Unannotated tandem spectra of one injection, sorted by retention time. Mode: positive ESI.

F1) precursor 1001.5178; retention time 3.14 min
[229.1343,10],[230.0934,14]
[337.2122,18],[365.2085,24]
[594.3244,41],[595.3279,13]
[741.3971,8],[772.4052,15]
[773.4096,7],[1001.5161,100]

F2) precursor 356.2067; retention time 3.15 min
[70.0226,39],[84.0412,47]
[86.0571,75],[110.0359,84]
[120.0469,100],[129.0704,71]
[136.0443,24],[183.1223,21]
[195.1253,54],[197.1042,19]

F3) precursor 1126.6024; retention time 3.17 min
[244.1472,8],[337.2122,18]
[365.2086,18],[366.2118,4]
[372.1467,4],[519.2211,4]
[608.3768,19],[609.3777,7]
[673.2980,5],[1126.6018,100]

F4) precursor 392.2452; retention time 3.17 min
[70.0225,5],[86.0572,33]
[110.0365,7],[120.0475,100]
[121.0506,11],[129.0706,10]
[166.0595,7],[197.1057,8]
[199.1565,7],[233.1451,10]

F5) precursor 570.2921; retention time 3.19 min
[70.0225,20],[120.0471,21]
[183.1242,24],[211.1219,20]
[229.1345,20],[263.1220,100]
[264.1250,20],[360.1812,87]
[361.1842,23],[473.2707,23]

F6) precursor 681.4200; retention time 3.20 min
[86.0570,25],[120.0477,27]
[183.1244,76],[211.1224,100]
[229.1344,21],[261.1276,20]
[326.1949,17],[358.1866,95]
[359.1898,21],[681.4206,34]

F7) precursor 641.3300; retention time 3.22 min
[70.0225,17],[120.0474,49]
[183.1244,100],[184.1277,12]
[211.1226,26],[217.1120,15]
[245.1103,15],[286.1606,43]
[330.2051,22],[538.2994,13]

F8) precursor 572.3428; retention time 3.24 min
[70.0225,31],[120.0474,26]
[169.1068,34],[197.1048,24]
[217.1124,31],[245.1105,22]
[263.1220,100],[360.1813,71]
[376.2133,25],[473.2709,56]

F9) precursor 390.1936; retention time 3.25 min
[70.0223,7],[84.0047,9]
[84.0410,7],[86.0571,25]
[110.0360,10],[120.0474,100]
[121.0504,12],[129.0704,11]
[186.0666,9],[231.0929,18]

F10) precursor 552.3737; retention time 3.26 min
[70.0221,30],[86.0569,32]
[120.0472,33],[183.1244,100]
[211.1224,82],[229.1344,66]
[326.1946,60],[342.2271,39]
[439.2851,100],[440.2887,28]

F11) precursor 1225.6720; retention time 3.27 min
[217.1123,8],[244.1476,7]
[337.2122,16],[365.2091,23]
[366.2120,5],[399.1952,4]
[471.2193,5],[608.3771,29]
[609.3780,9],[1225.6715,100]

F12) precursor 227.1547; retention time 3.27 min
[72.0022,36],[86.0573,93]
[98.0596,20],[112.0767,11]
[114.0569,62],[154.1302,100]
[182.0593,21],[182.1287,60]
[199.1566,13],[227.1538,14]

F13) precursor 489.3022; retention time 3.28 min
[70.0224,30],[86.0572,35]
[120.0475,75],[129.0705,15]
[183.1244,100],[211.1220,42]
[217.1127,37],[245.1101,25]
[261.1419,29],[342.2265,17]

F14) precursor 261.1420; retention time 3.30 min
[91.0160,5],[103.0181,15]
[105.0341,10],[112.9998,9]
[114.0572,6],[120.0473,100]
[121.0510,8],[132.0494,8]
[188.1188,20],[216.1167,4]

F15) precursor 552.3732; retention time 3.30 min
[70.0224,9],[86.0570,6]
[183.1243,38],[184.1275,5]
[211.1221,49],[212.1254,8]
[229.1345,100],[230.1375,15]
[324.2152,10],[552.3729,8]

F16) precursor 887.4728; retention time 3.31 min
[183.1244,12],[261.1063,11]
[337.2122,42],[365.2082,53]
[366.2116,11],[480.2768,59]
[481.2802,15],[627.3499,12]
[772.4072,15],[887.4713,100]

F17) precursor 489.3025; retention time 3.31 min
[70.0224,33],[86.0573,62]
[116.0365,17],[120.0476,84]
[129.0706,25],[183.1247,100]
[211.1223,43],[217.1130,41]
[245.1095,35],[261.1424,35]

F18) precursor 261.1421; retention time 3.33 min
[86.0565,6],[91.0165,5]
[103.0181,13],[105.0344,10]
[112.9999,9],[120.0472,100]
[121.0508,8],[132.0494,8]
[188.1190,24],[216.1175,4]

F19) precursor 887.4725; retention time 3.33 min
[183.1247,16],[211.1229,15]
[229.1349,20],[337.2117,46]
[365.2087,61],[480.2776,59]
[481.2818,15],[627.3503,15]
[772.4044,15],[887.4720,100]

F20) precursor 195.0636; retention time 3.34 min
[69.0022,3],[70.0225,2]
[83.0201,6],[109.0037,4]
[110.0357,24],[123.0099,15]
[138.0353,100],[139.0381,4]
[154.0448,3],[195.0637,27]

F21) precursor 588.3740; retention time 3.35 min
[86.0572,24],[120.0475,28]
[183.1243,70],[211.1222,67]
[217.1124,71],[245.1098,100]
[246.1130,20],[324.2152,21]
[358.2016,50],[588.3739,21]

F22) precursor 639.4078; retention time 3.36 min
[70.0226,9],[120.0472,7]
[173.1025,12],[183.1243,25]
[201.1003,11],[211.1222,16]
[229.1346,100],[230.1376,12]
[266.0971,7],[298.1616,19]

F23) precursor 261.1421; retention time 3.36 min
[84.0418,9],[86.0576,13]
[91.0161,9],[98.9388,31]
[103.0184,12],[105.0350,10]
[112.9998,13],[120.0476,100]
[121.0507,7],[188.1183,33]

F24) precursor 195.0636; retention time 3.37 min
[83.0206,5],[98.0228,4]
[109.0044,5],[110.0360,26]
[123.0100,17],[132.9274,3]
[138.0355,100],[139.0376,3]
[154.0458,3],[195.0642,23]

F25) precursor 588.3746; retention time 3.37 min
[86.0571,26],[120.0475,33]
[183.1244,67],[211.1222,62]
[217.1124,74],[231.1503,18]
[245.1098,100],[246.1128,20]
[324.2154,19],[358.2019,46]

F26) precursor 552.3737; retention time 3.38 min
[70.0225,10],[86.0571,7]
[183.1243,43],[184.1280,5]
[211.1221,49],[212.1252,8]
[229.1345,100],[230.1377,15]
[324.2153,8],[552.3730,6]

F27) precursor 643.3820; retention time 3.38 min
[127.0543,28],[155.0531,58]
[183.1244,100],[211.1224,72]
[217.1126,15],[229.1344,27]
[245.1674,17],[284.1238,22]
[342.2271,83],[343.2297,18]

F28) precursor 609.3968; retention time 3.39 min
[70.0225,12],[143.0880,9]
[171.0862,7],[183.1245,30]
[211.1217,14],[229.1346,100]
[230.1378,15],[268.1487,36]
[269.1516,7],[439.2843,7]

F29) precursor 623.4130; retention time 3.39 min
[183.1244,33],[185.1036,12]
[211.1223,19],[229.1346,100]
[230.1378,15],[282.1657,28]
[393.9621,11],[477.9848,18]
[540.0034,48],[558.0146,15]

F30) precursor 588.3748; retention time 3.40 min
[86.0571,27],[120.0474,36]
[183.1243,67],[211.1222,64]
[217.1123,75],[231.1503,20]
[245.1098,100],[246.1129,20]
[324.2153,18],[358.2020,44]

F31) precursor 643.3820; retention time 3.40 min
[127.0543,29],[155.0531,55]
[183.1243,100],[211.1223,73]
[229.1345,18],[245.1671,16]
[284.1238,22],[302.1357,15]
[342.2267,79],[343.2306,19]

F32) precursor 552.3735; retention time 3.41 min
[70.0224,14],[86.0572,12]
[120.0473,8],[183.1242,42]
[184.1281,5],[211.1223,45]
[212.1251,7],[229.1346,100]
[230.1375,15],[324.2151,7]

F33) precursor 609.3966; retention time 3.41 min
[70.0223,13],[120.0471,9]
[143.0877,9],[171.0865,9]
[183.1243,35],[211.1224,15]
[229.1348,100],[230.1373,14]
[268.1482,37],[511.2855,8]

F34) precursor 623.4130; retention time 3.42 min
[183.1247,29],[211.1218,19]
[229.1344,75],[282.1655,17]
[393.9620,23],[455.9826,19]
[475.9893,23],[477.9842,39]
[540.0031,100],[558.0148,33]

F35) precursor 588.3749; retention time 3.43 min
[70.0225,22],[86.0571,31]
[120.0474,41],[183.1244,82]
[211.1223,79],[217.1124,76]
[245.1099,100],[263.1218,34]
[324.2156,22],[358.2021,44]

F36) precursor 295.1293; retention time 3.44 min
[70.0227,5],[103.0177,14]
[110.0360,4],[112.9997,12]
[120.0475,100],[121.0506,9]
[130.0334,17],[131.0405,5]
[205.0777,4],[222.1068,16]

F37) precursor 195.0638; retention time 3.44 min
[83.0203,8],[91.0162,2]
[109.0038,5],[110.0361,27]
[123.0096,17],[124.0796,2]
[138.0354,100],[139.0394,2]
[154.0447,4],[195.0639,29]

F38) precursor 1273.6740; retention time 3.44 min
[217.1115,8],[244.1486,8]
[337.2118,18],[365.2081,24]
[399.1945,4],[454.2974,5]
[608.3756,30],[609.3754,9]
[852.5057,7],[1273.6713,100]

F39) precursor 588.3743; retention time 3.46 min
[70.0223,24],[86.0570,30]
[120.0470,34],[183.1242,81]
[211.1223,88],[217.1122,51]
[245.1097,62],[263.1217,100]
[324.2146,18],[358.2011,29]

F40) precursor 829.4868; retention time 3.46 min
[183.1241,50],[211.1225,71]
[217.1127,35],[242.0950,40]
[324.2157,39],[361.1765,41]
[441.3006,100],[599.3184,37]
[712.4045,28],[829.4841,48]

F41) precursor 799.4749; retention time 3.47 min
[183.1244,59],[211.1221,88]
[212.0816,54],[217.1125,35]
[324.2158,43],[331.1638,51]
[441.3008,100],[569.3053,43]
[682.3959,39],[799.4753,36]

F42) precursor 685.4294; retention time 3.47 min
[183.1244,80],[211.1222,100]
[217.1123,39],[231.1503,30]
[245.1098,62],[324.2157,37]
[342.1699,26],[441.3005,53]
[455.2594,24],[685.4289,21]

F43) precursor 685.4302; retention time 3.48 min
[183.1243,83],[211.1224,100]
[217.1122,42],[231.1504,30]
[245.1099,66],[324.2154,41]
[342.1695,27],[441.3008,56]
[455.2589,25],[685.4293,24]

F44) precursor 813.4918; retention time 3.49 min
[183.1244,60],[211.1224,79]
[217.1124,43],[226.0984,48]
[324.2155,42],[345.1808,48]
[441.3012,100],[583.3224,42]
[696.4102,36],[813.4909,60]

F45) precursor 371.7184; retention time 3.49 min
[70.0225,20],[86.0572,45]
[127.0543,48],[155.0533,100]
[183.1244,65],[195.1252,20]
[211.1224,20],[217.1125,34]
[284.1241,61],[302.1357,21]

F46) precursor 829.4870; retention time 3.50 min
[183.1249,63],[211.1219,84]
[217.1125,41],[242.0947,37]
[324.2158,40],[361.1773,42]
[441.3008,100],[599.3182,30]
[712.4033,24],[829.4854,39]

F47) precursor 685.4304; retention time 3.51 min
[183.1244,85],[211.1224,100]
[217.1127,42],[229.1345,23]
[231.1501,27],[245.1103,66]
[324.2155,38],[342.1700,29]
[441.3007,49],[455.2601,22]

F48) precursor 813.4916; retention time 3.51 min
[183.1246,59],[211.1227,84]
[217.1124,43],[226.0986,44]
[324.2159,47],[345.1809,46]
[441.3013,100],[583.3231,40]
[696.4103,32],[813.4897,52]

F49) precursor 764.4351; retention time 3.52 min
[86.0576,4],[183.1255,4]
[211.1216,6],[229.1339,13]
[326.1940,6],[552.2791,5]
[619.3576,5],[665.3654,19]
[666.3685,9],[764.4352,100]

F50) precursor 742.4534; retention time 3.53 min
[155.0533,55],[183.1246,89]
[211.1224,100],[231.1507,33]
[284.1243,28],[324.2158,40]
[399.1950,27],[441.3010,74]
[625.3710,26],[742.4525,27]

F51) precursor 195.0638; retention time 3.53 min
[70.0227,3],[83.0200,8]
[98.0231,2],[109.0050,5]
[110.0363,30],[123.0100,14]
[138.0354,100],[139.0390,3]
[154.0453,3],[195.0640,25]

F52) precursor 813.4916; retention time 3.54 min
[183.1239,81],[211.1223,100]
[217.1119,45],[226.0983,47]
[229.1346,35],[324.2157,54]
[345.1802,43],[441.3003,100]
[583.3217,33],[813.4866,43]

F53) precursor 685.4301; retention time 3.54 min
[183.1243,99],[211.1221,100]
[217.1127,62],[229.1348,68]
[245.1101,71],[263.1213,32]
[342.1710,36],[360.1812,42]
[441.3003,44],[473.2698,42]

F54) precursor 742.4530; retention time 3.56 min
[127.0543,23],[155.0532,52]
[183.1243,88],[211.1224,100]
[231.1503,29],[284.1241,25]
[324.2158,36],[441.3007,65]
[625.3702,23],[742.4514,25]

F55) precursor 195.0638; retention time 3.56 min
[83.0208,5],[109.0046,3]
[110.0360,24],[123.0095,16]
[138.0353,100],[150.9398,2]
[151.0577,2],[154.0460,2]
[195.0634,26]

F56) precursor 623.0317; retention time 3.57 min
[331.9414,12],[393.9619,25]
[413.9688,15],[415.9648,14]
[455.9821,21],[475.9888,24]
[477.9846,42],[540.0041,100]
[558.0151,34],[623.0312,88]

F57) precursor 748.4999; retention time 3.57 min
[183.1243,30],[197.1049,20]
[211.1221,32],[229.1348,100]
[230.1376,14],[310.1980,13]
[407.2572,12],[439.2839,18]
[520.3470,18],[748.5004,35]

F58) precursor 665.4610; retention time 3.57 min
[70.0224,8],[86.0571,6]
[183.1242,28],[199.1575,11]
[211.1222,21],[227.1550,19]
[229.1344,100],[230.1378,13]
[324.2152,20],[439.2840,13]

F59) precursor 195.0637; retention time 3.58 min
[69.0016,2],[70.0214,3]
[83.0200,8],[109.0039,5]
[110.0361,28],[123.0097,16]
[138.0355,100],[139.0382,5]
[154.0434,4],[195.0639,29]

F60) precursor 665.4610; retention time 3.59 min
[86.0570,9],[183.1244,31]
[199.1569,10],[211.1224,24]
[227.1553,17],[229.1348,100]
[230.1376,14],[324.2151,22]
[342.2263,7],[439.2845,14]

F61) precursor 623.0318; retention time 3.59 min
[331.9414,11],[393.9617,21]
[413.9691,14],[415.9648,12]
[455.9815,20],[475.9894,22]
[477.9843,36],[540.0035,100]
[558.0144,30],[623.0318,78]

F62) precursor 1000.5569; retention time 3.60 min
[183.1238,12],[211.1226,12]
[229.1342,25],[337.2124,26]
[365.2086,37],[593.3649,45]
[594.3701,17],[772.4037,20]
[773.4058,10],[1000.5576,100]

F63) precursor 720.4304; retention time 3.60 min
[70.0228,21],[183.1239,45]
[211.1216,35],[217.1124,27]
[229.1346,100],[244.1465,71]
[360.1810,25],[379.1882,23]
[488.2816,25],[717.4033,23]

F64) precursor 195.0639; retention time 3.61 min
[70.0221,4],[83.0200,8]
[98.0237,3],[109.0046,4]
[110.0361,27],[123.0097,13]
[138.0355,100],[139.0396,6]
[154.0444,4],[195.0639,22]

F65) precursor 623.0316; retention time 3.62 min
[331.9417,11],[393.9617,24]
[413.9690,15],[415.9654,13]
[455.9813,21],[475.9886,23]
[477.9847,36],[540.0039,100]
[558.0145,33],[623.0319,83]

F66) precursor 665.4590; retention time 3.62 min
[70.0230,14],[86.0574,18]
[183.1241,63],[211.1218,62]
[227.1543,16],[229.1345,100]
[230.1385,13],[324.2163,31]
[342.2276,31],[439.2846,13]

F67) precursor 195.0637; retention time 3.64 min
[70.0226,3],[83.0202,7]
[109.0043,4],[110.0365,26]
[111.0212,3],[123.0097,15]
[138.0352,100],[139.0379,4]
[154.0444,3],[195.0640,25]

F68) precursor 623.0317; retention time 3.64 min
[331.9408,11],[393.9626,24]
[413.9695,16],[415.9650,13]
[455.9807,19],[475.9888,22]
[477.9845,35],[540.0033,100]
[558.0145,31],[623.0308,77]

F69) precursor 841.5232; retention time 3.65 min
[120.0469,35],[183.1255,80]
[211.1218,92],[217.1125,61]
[229.1345,65],[324.2155,52]
[373.2129,44],[441.3009,100]
[611.3521,38],[841.5213,85]

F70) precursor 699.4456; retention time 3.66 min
[120.0474,21],[183.1244,90]
[211.1225,82],[229.1348,100]
[233.1462,19],[261.1423,28]
[324.2150,21],[326.1951,20]
[358.2018,31],[376.2140,20]

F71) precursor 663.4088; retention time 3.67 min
[70.0225,12],[183.1243,22]
[211.1227,6],[229.1344,100]
[230.1377,14],[239.1199,7]
[322.1632,27],[323.1668,5]
[407.2560,4],[439.2849,4]

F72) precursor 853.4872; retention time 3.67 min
[183.1243,100],[211.1221,40]
[266.0968,40],[324.2155,22]
[385.1779,74],[413.1740,87]
[441.3004,40],[510.2304,39]
[595.3224,48],[623.3185,49]

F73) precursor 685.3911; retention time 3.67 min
[129.0700,3],[183.1244,4]
[229.1342,7],[429.2387,4]
[461.2692,3],[475.2490,3]
[572.3046,27],[573.3063,9]
[574.3124,2],[685.3908,100]

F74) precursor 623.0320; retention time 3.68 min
[331.9417,12],[393.9622,25]
[413.9698,17],[415.9652,13]
[455.9813,21],[475.9890,25]
[477.9846,41],[540.0033,100]
[558.0144,31],[623.0311,83]

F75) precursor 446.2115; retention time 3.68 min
[86.0572,20],[110.0358,15]
[120.0469,17],[129.0712,25]
[317.1255,100],[373.6705,29]
[374.1729,22],[396.6743,39]
[397.1764,21],[446.2118,23]

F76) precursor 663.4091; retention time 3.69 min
[70.0224,14],[183.1246,23]
[197.1056,4],[211.1220,6]
[229.1345,100],[230.1378,14]
[239.1199,8],[322.1629,29]
[323.1658,6],[435.2524,4]

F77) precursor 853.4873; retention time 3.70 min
[183.1242,100],[211.1219,56]
[266.0969,29],[324.2158,36]
[385.1776,48],[413.1743,65]
[441.3006,74],[510.2320,25]
[595.3220,32],[623.3181,33]

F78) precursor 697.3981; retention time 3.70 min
[183.1242,100],[201.1155,25]
[211.1225,66],[229.1147,18]
[229.1296,16],[257.1103,48]
[326.1945,21],[372.1808,16]
[467.2594,16],[469.2390,29]

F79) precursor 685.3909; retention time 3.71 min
[86.0572,11],[120.0475,12]
[129.0690,10],[136.0443,10]
[183.1253,18],[211.1215,11]
[229.1350,18],[572.3027,30]
[573.3083,8],[685.3923,100]

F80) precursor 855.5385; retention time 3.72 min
[183.1248,78],[211.1222,91]
[217.1126,45],[231.1505,28]
[324.2159,67],[387.2297,38]
[441.3009,100],[512.2835,28]
[625.3698,44],[855.5373,77]

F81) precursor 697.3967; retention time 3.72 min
[70.0221,26],[86.0570,25]
[120.0479,21],[183.1245,100]
[201.1156,24],[211.1224,61]
[229.1325,31],[257.1106,68]
[354.1714,21],[469.2391,22]

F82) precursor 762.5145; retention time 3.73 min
[183.1241,28],[211.1219,41]
[213.1386,12],[229.1347,100]
[230.1369,9],[324.2148,18]
[421.2742,12],[439.2846,25]
[534.3616,9],[762.5134,17]

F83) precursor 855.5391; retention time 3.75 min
[183.1246,81],[211.1215,100]
[217.1126,43],[229.1349,42]
[324.2159,65],[387.2298,33]
[441.3001,82],[512.2819,30]
[625.3687,42],[855.5371,71]

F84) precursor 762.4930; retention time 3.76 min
[70.0224,13],[183.1245,44]
[211.1222,16],[229.1344,100]
[230.1374,13],[324.1787,10]
[421.2368,30],[422.2421,8]
[439.2854,15],[506.3297,8]

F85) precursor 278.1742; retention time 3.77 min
[91.0159,42],[105.0340,48]
[117.0359,62],[155.0573,37]
[179.0599,34],[191.0615,100]
[203.0628,36],[205.0781,53]
[218.0874,69],[233.1126,65]

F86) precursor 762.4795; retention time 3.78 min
[70.0227,14],[86.0574,13]
[183.1242,51],[211.1229,18]
[229.1344,100],[230.1380,13]
[324.1789,11],[421.2375,33]
[439.2839,11],[506.3279,9]

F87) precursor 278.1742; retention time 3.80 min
[91.0159,46],[105.0340,55]
[117.0360,62],[155.0571,37]
[179.0598,35],[191.0614,100]
[203.0628,38],[205.0782,55]
[218.0876,69],[233.1123,58]

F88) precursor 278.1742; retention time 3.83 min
[91.0159,49],[105.0340,55]
[117.0361,63],[179.0596,38]
[191.0613,100],[203.0627,36]
[204.0700,36],[205.0780,54]
[218.0876,66],[233.1123,55]

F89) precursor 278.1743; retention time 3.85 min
[91.0157,49],[105.0339,56]
[117.0359,63],[155.0569,37]
[179.0595,37],[191.0612,100]
[203.0628,40],[205.0782,54]
[218.0873,65],[233.1124,59]

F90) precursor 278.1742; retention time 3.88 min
[91.0157,49],[105.0340,53]
[117.0359,67],[179.0597,39]
[191.0614,100],[203.0626,37]
[204.0697,37],[205.0784,54]
[218.0878,70],[233.1126,61]

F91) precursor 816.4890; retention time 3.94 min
[86.0567,21],[136.0448,100]
[235.0897,15],[245.1677,14]
[338.1961,53],[473.2726,33]
[501.2662,91],[502.2675,27]
[572.3070,69],[573.3092,23]

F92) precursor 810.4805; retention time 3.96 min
[70.0227,9],[86.0572,8]
[183.1244,43],[211.1229,12]
[229.1345,100],[230.1375,14]
[372.1820,13],[439.2840,13]
[469.2391,27],[470.2419,10]

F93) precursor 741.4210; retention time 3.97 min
[227.0969,10],[255.0955,48]
[256.0983,8],[283.0922,100]
[284.0953,18],[380.1509,85]
[381.1537,23],[465.2422,8]
[493.2398,18],[494.2448,8]

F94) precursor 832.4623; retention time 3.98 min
[183.1236,3],[229.1334,4]
[230.1379,1],[283.0928,1]
[469.2472,1],[576.3148,2]
[719.3757,12],[720.3781,4]
[721.3817,1],[832.4621,100]

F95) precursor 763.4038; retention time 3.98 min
[183.1225,6],[364.2128,5]
[463.2840,23],[464.2826,6]
[646.3207,7],[664.3317,17]
[665.3378,8],[745.3904,14]
[746.4000,6],[763.4037,100]

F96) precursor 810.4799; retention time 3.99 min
[70.0225,11],[86.0572,7]
[183.1242,46],[211.1224,14]
[229.1343,100],[230.1390,12]
[372.1817,12],[439.2843,11]
[469.2398,26],[470.2417,8]

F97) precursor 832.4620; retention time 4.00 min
[70.0224,3],[120.0462,3]
[183.1254,3],[211.1210,4]
[229.1334,7],[461.2635,2]
[576.3133,2],[719.3771,13]
[720.3815,7],[832.4618,100]

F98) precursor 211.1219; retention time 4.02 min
[70.0222,19],[98.0238,40]
[114.0569,14],[138.0973,38]
[154.0446,28],[169.0492,100]
[170.0530,13],[183.1223,21]
[193.0513,69],[211.1230,30]

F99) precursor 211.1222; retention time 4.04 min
[70.0230,28],[98.0239,20]
[114.0577,11],[138.0971,21]
[154.0443,39],[169.0494,100]
[170.0500,10],[183.1249,9]
[193.0519,65],[211.1233,21]

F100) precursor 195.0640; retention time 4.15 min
[83.0205,7],[98.0228,2]
[109.0042,5],[110.0363,25]
[123.0098,16],[124.0794,2]
[138.0356,100],[139.0391,4]
[154.0450,3],[195.0638,27]

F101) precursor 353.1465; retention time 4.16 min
[70.0230,7],[84.0045,4]
[84.0402,7],[86.0569,6]
[110.0357,13],[120.0474,10]
[129.0693,8],[136.0445,4]
[278.1937,5],[353.1457,100]

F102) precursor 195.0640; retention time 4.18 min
[69.0015,2],[83.0204,9]
[98.0222,2],[109.0048,5]
[110.0362,26],[123.0103,17]
[138.0354,100],[139.0382,5]
[154.0444,2],[195.0634,28]

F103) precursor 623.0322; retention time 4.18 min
[331.9414,13],[393.9626,22]
[413.9701,14],[415.9652,14]
[455.9815,18],[475.9886,22]
[477.9840,38],[540.0032,100]
[558.0150,33],[623.0318,82]

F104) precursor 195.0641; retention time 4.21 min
[70.0221,2],[83.0205,7]
[98.0237,2],[109.0046,5]
[110.0360,28],[123.0096,17]
[138.0354,100],[139.0376,3]
[154.0442,3],[195.0639,24]

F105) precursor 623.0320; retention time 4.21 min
[331.9426,12],[393.9614,23]
[413.9688,15],[415.9653,15]
[455.9821,21],[475.9884,24]
[477.9849,40],[540.0034,100]
[558.0148,34],[623.0312,81]

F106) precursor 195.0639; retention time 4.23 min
[69.0026,2],[70.0224,3]
[83.0197,7],[109.0042,5]
[110.0363,29],[123.0101,19]
[138.0353,100],[139.0379,4]
[154.0468,3],[195.0638,24]

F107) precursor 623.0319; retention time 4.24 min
[331.9412,13],[393.9617,24]
[413.9698,13],[415.9640,14]
[455.9817,21],[475.9879,24]
[477.9839,39],[540.0029,100]
[558.0144,33],[623.0314,85]

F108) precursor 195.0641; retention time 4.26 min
[69.0013,3],[70.0226,2]
[83.0203,8],[109.0043,4]
[110.0364,29],[123.0094,17]
[138.0353,100],[139.0375,4]
[154.0441,2],[195.0630,28]

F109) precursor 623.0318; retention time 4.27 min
[331.9417,12],[393.9612,22]
[413.9688,14],[415.9651,14]
[455.9824,21],[475.9885,22]
[477.9839,42],[540.0033,100]
[558.0148,34],[623.0317,81]

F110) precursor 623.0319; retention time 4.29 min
[331.9419,13],[393.9620,26]
[413.9687,15],[415.9659,16]
[455.9811,19],[475.9888,22]
[477.9838,38],[540.0035,100]
[558.0146,31],[623.0316,76]

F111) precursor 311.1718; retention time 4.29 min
[84.0406,10],[110.0344,10]
[112.0522,7],[120.0468,10]
[153.0266,16],[181.0964,8]
[191.0829,28],[209.0949,100]
[210.0977,7],[237.0933,14]

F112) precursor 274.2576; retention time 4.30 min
[70.0227,13],[84.0416,19]
[86.0581,12],[91.0149,15]
[98.9373,15],[102.0552,13]
[105.0332,13],[120.0465,15]
[191.0599,12],[274.2576,100]

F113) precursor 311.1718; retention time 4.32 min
[84.0417,13],[98.9377,15]
[153.0255,24],[167.0328,73]
[168.0367,13],[185.0453,100]
[191.0836,16],[209.0945,98]
[213.0439,14],[266.1111,47]

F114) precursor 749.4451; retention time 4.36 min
[129.0676,7],[326.1613,5]
[376.2584,4],[398.2340,6]
[523.2684,4],[618.3514,5]
[636.3550,17],[637.3658,12]
[638.3618,4],[749.4440,100]

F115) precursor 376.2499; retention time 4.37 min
[208.1222,7],[209.1063,24]
[218.1077,11],[275.1595,15]
[292.1871,34],[293.1728,19]
[294.1747,4],[302.1722,37]
[303.1750,9],[376.2498,100]

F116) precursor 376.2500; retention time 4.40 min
[125.0383,5],[208.1225,8]
[209.1063,31],[218.1075,11]
[275.1591,18],[292.1871,36]
[293.1725,19],[302.1720,41]
[303.1750,10],[376.2497,100]

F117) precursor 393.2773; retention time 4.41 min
[120.0478,4],[209.1063,6]
[275.1602,4],[292.1887,12]
[293.1742,11],[302.1727,20]
[303.1767,6],[358.2369,4]
[376.2495,100],[377.2534,32]

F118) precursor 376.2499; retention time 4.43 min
[125.0386,5],[208.1226,7]
[209.1062,29],[218.1071,12]
[275.1601,18],[292.1868,38]
[293.1725,19],[302.1718,42]
[303.1760,10],[376.2495,100]

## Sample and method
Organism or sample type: Paenibacillus
Mass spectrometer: impact HD
Time: 96 h
Material: bacterial culture extract
Treatment: coffee extract
Medium: Nutrient Broth
Project: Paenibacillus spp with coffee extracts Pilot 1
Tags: Paenibacillus, Coffee
